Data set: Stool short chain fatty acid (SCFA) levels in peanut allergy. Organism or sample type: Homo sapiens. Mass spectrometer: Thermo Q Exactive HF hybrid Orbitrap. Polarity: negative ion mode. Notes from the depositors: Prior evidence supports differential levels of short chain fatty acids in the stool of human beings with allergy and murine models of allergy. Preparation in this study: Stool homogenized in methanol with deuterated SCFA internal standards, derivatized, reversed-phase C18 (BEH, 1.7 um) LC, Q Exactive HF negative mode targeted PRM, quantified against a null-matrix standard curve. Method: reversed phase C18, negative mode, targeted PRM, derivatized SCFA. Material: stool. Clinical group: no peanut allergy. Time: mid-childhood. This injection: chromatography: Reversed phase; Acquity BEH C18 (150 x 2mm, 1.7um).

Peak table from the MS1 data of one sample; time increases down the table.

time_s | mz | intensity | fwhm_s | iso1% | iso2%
536 | 159.102 | 1.1e4 | 22 | - | -
536 | 181.016 | 1.1e4 | 6 | - | -
536 | 183.969 | 7.3e3 | 7 | - | -
536 | 207.984 | 6.2e3 | 24 | - | -
536 | 183.913 | 6.0e3 | 41 | - | -
536 | 377.219 | 6.0e3 | 14 | - | -
536 | 392.870 | 6.0e3 | 11 | - | -
536 | 458.863 | 5.8e3 | 9 | - | -
536 | 199.059 | 5.2e3 | 7 | - | -
536 | 469.110 | 1.6e4 | 2 | - | -
536 | 151.012 | 5.3e3 | 8 | - | -
537 | 290.950 | 5.8e3 | 35 | - | -
537 | 489.830 | 5.6e3 | 23 | - | -
537 | 402.119 | 5.6e3 | 2 | - | -
537 | 199.002 | 5.2e3 | 16 | - | -
537 | 228.903 | 9.1e3 | 26 | - | -
537 | 257.820 | 6.9e3 | 44 | - | -
538 | 241.892 | 5.6e3 | 24 | - | -
538 | 400.910 | 5.2e3 | 1 | - | -
538 | 360.975 | 5.1e3 | 11 | - | -
538 | 237.111 | 2.8e4 | 4 | - | -
538 | 174.997 | 2.2e4 | 6 | - | -
538 | 235.991 | 1.6e4 | 6 | - | -
538 | 305.099 | 8.3e3 | 3 | - | -
538 | 192.971 | 5.3e3 | 2 | - | -
539 | 302.092 | 2.1e4 | 3 | - | -
539 | 363.006 | 9.1e3 | 3 | - | -
539 | 380.108 | 8.0e3 | 3 | - | -
539 | 267.112 | 6.3e3 | 3 | - | -
539 | 304.089 | 7.2e3 | 3 | - | -
539 | 411.038 | 6.5e3 | 3 | - | -
539 | 154.014 | 5.3e3 | 6 | - | -
539 | 447.910 | 5.2e3 | 8 | - | -
539 | 174.914 | 2.1e4 | 3 | - | -
539 | 235.861 | 1.5e4 | 3 | - | -
539 | 221.903 | 1.1e4 | 42 | - | -
539 | 402.090 | 7.9e3 | 3 | - | -
539 | 256.937 | 5.3e3 | 12 | - | -
540 | 344.145 | 1.9e4 | 3 | - | -
540 | 384.863 | 5.4e3 | 11 | - | -
540 | 341.126 | 1.7e4 | 3 | 29 | -
541 | 457.204 | 6.5e3 | 2 | - | -
541 | 239.015 | 5.3e3 | 16 | - | -
541 | 399.921 | 1.2e4 | 60 | - | -
541 | 168.906 | 5.4e3 | 6 | - | -
541 | 344.980 | 2.0e4 | 9 | - | -
541 | 199.899 | 1.0e4 | 4 | - | -
541 | 445.112 | 9.1e3 | 5 | - | -
541 | 410.879 | 5.5e3 | 4 | - | -
542 | 196.922 | 8.3e3 | 60 | - | -
542 | 210.929 | 7.1e3 | 3 | - | -
542 | 214.019 | 1.5e4 | 24 | - | -
542 | 280.984 | 5.9e3 | 4 | - | -
542 | 230.900 | 5.5e3 | 13 | - | -
542 | 345.865 | 6.7e3 | 25 | - | -
542 | 339.912 | 7.0e3 | 9 | - | -
542 | 363.877 | 5.9e3 | 17 | - | -
543 | 261.893 | 8.9e3 | 56 | - | -
543 | 180.812 | 7.5e3 | 15 | - | -
543 | 207.879 | 6.0e3 | 3 | - | -
543 | 156.987 | 5.7e3 | 16 | - | -
543 | 255.822 | 5.3e3 | 15 | - | -
543 | 207.837 | 2.6e4 | 58 | - | -
543 | 166.907 | 1.5e4 | 55 | - | -
543 | 168.002 | 1.1e4 | 31 | - | -
543 | 297.993 | 8.6e3 | 23 | - | -
543 | 160.915 | 5.4e3 | 2 | - | -
543 | 181.016 | 1.1e4 | 11 | - | -
543 | 343.894 | 6.1e3 | 11 | - | -
544 | 300.920 | 5.8e3 | 15 | - | -
544 | 220.913 | 5.6e3 | 17 | - | -
544 | 243.011 | 5.8e3 | 21 | - | -
544 | 193.932 | 5.5e3 | 6 | - | -
544 | 164.928 | 2.5e4 | 10 | - | -
544 | 423.844 | 5.7e3 | 10 | - | -
545 | 420.842 | 2.9e4 | 61 | - | -
545 | 262.912 | 2.7e4 | 68 | - | -
545 | 489.872 | 6.5e3 | 17 | - | -
545 | 174.887 | 5.2e3 | 11 | - | -
545 | 322.887 | 1.5e4 | 60 | - | -
545 | 210.929 | 5.7e3 | 6 | - | -
545 | 339.911 | 7.8e3 | 7 | - | -
545 | 388.183 | 7.4e3 | 2 | - | -
545 | 416.848 | 5.7e3 | 10 | - | -
545 | 208.073 | 5.1e3 | 5 | - | -
546 | 271.925 | 8.5e3 | 23 | - | -
546 | 267.848 | 8.5e3 | 58 | - | -
546 | 321.943 | 7.2e3 | 16 | - | -
546 | 342.178 | 5.5e3 | 1 | - | -
546 | 290.874 | 5.3e3 | 6 | - | -
546 | 387.877 | 5.2e3 | 4 | - | -
546 | 259.920 | 5.1e3 | 18 | - | -
546 | 398.887 | 7.0e3 | 8 | - | -
546 | 265.911 | 6.5e3 | 8 | - | -
546 | 264.910 | 5.6e3 | 14 | - | -
546 | 470.144 | 1.0e4 | 2 | - | -
546 | 184.008 | 5.4e3 | 2 | - | -
546 | 458.863 | 5.4e3 | 5 | - | -
546 | 250.965 | 1.1e4 | 59 | - | -
546 | 281.003 | 9.1e3 | 22 | - | -
546 | 267.887 | 8.6e3 | 6 | - | -
547 | 151.039 | 1.5e4 | 18 | - | -
547 | 291.167 | 9.4e3 | 3 | - | -
547 | 344.050 | 5.5e3 | 3 | - | -
547 | 246.158 | 8.1e3 | 4 | - | -
547 | 280.131 | 6.4e3 | 3 | - | -
547 | 308.908 | 6.1e3 | 3 | - | -
547 | 276.923 | 5.7e3 | 18 | - | -
547 | 183.927 | 5.3e3 | 3 | - | -
547 | 356.831 | 1.3e4 | 20 | - | -
547 | 359.154 | 9.2e3 | 3 | - | -
547 | 313.149 | 5.9e3 | 3 | - | -
547 | 389.892 | 5.5e3 | 31 | - | -
548 | 222.052 | 8.0e3 | 3 | - | -
548 | 342.052 | 8.0e3 | 3 | - | -
548 | 318.953 | 5.6e3 | 12 | - | -
548 | 354.896 | 5.9e3 | 16 | - | -
548 | 377.845 | 5.5e3 | 8 | - | -
548 | 318.876 | 5.3e3 | 2 | - | -
549 | 182.921 | 2.6e4 | 4 | - | -
549 | 209.085 | 1.6e4 | 7 | - | -
549 | 197.923 | 6.3e3 | 52 | - | -
549 | 325.180 | 5.7e3 | 1 | - | -
549 | 407.281 | 2.4e4 | 3 | 30 | -
549 | 475.269 | 1.3e4 | 3 | 29 | -
549 | 223.902 | 8.6e3 | 21 | - | -
549 | 262.047 | 7.2e3 | 2 | - | -
549 | 300.920 | 5.3e3 | 5 | - | -
549 | 339.912 | 9.2e3 | 6 | - | -
549 | 387.172 | 7.8e3 | 3 | - | -
549 | 181.937 | 5.4e3 | 14 | - | -
549 | 392.870 | 5.4e3 | 8 | - | -
549 | 324.176 | 3.0e4 | 3 | - | -
549 | 415.138 | 1.4e4 | 3 | - | -
550 | 166.926 | 2.2e4 | 4 | - | -
550 | 152.035 | 8.2e3 | 6 | - | -
550 | 295.882 | 7.0e3 | 57 | - | -
550 | 168.905 | 5.6e3 | 3 | - | -
550 | 478.134 | 5.4e3 | 2 | - | -
550 | 173.926 | 1.3e4 | 43 | - | -
550 | 191.071 | 7.9e3 | 8 | - | -
550 | 163.897 | 6.9e3 | 29 | - | -
550 | 321.157 | 6.7e3 | 3 | - | -
550 | 232.987 | 6.0e3 | 24 | - | -
551 | 193.926 | 7.7e3 | 59 | - | -
551 | 332.995 | 6.2e3 | 1 | - | -
551 | 368.890 | 2.4e4 | 70 | - | -
551 | 311.169 | 1.8e4 | 31 | - | -
551 | 235.861 | 1.5e4 | 7 | - | -
551 | 272.955 | 7.1e3 | 11 | - | -
551 | 410.813 | 5.4e3 | 18 | - | -
551 | 287.913 | 5.3e3 | 34 | - | -
551 | 215.010 | 1.5e4 | 3 | - | -
551 | 408.225 | 1.4e4 | 2 | - | -
551 | 326.188 | 1.3e4 | 5 | - | -
551 | 274.078 | 1.1e4 | 2 | - | -
551 | 209.834 | 9.7e3 | 44 | - | -
551 | 165.019 | 8.9e3 | 59 | - | -
551 | 237.101 | 6.3e3 | 2 | - | -
551 | 255.822 | 5.1e3 | 5 | - | -
551 | 227.967 | 5.1e3 | 12 | - | -
551 | 350.098 | 7.4e3 | 2 | - | -
551 | 169.050 | 5.8e3 | 9 | - | -
551 | 189.053 | 5.5e3 | 28 | - | -
552 | 396.892 | 1.3e4 | 27 | - | -
552 | 282.950 | 1.2e4 | 59 | - | -
552 | 376.905 | 7.8e3 | 31 | - | -
552 | 464.879 | 7.0e3 | 49 | - | -
552 | 346.047 | 8.5e3 | 1 | - | -
552 | 226.901 | 6.7e3 | 4 | - | -
552 | 308.917 | 1.8e4 | 60 | - | -
552 | 333.895 | 9.6e3 | 20 | - | -
552 | 415.868 | 7.6e3 | 11 | - | -
552 | 366.888 | 6.6e3 | 32 | - | -
553 | 488.895 | 1.0e4 | 2 | - | -
553 | 372.023 | 3.0e4 | 6 | - | -
554 | 381.136 | 2.8e4 | 4 | - | -
555 | 363.097 | 3.3e4 | 5 | - | -
555 | 415.074 | 2.6e4 | 4 | - | -
555 | 456.076 | 2.5e4 | 5 | - | -
555 | 174.997 | 2.5e4 | 14 | - | -
555 | 304.144 | 3.3e4 | 4 | - | -
555 | 386.089 | 2.9e4 | 3 | - | -
556 | 289.154 | 3.0e4 | 3 | - | -
556 | 284.132 | 2.9e4 | 3 | - | -
556 | 349.082 | 2.9e4 | 5 | - | -
556 | 277.185 | 2.4e4 | 4 | - | -
556 | 174.914 | 2.4e4 | 11 | - | -
556 | 292.164 | 2.8e4 | 3 | - | -
556 | 343.138 | 2.6e4 | 5 | - | -
556 | 310.163 | 2.6e4 | 6 | - | -
556 | 448.043 | 2.6e4 | 6 | - | -
556 | 337.058 | 2.4e4 | 4 | - | -
556 | 232.932 | 2.4e4 | 15 | - | -
556 | 382.052 | 2.2e4 | 6 | - | -
556 | 233.947 | 1.8e4 | 13 | - | -
556 | 150.982 | 1.6e4 | 2 | - | -
557 | 302.900 | 2.4e4 | 2 | - | -
557 | 411.895 | 1.3e4 | 2 | - | -
557 | 196.941 | 1.4e4 | 10 | - | -
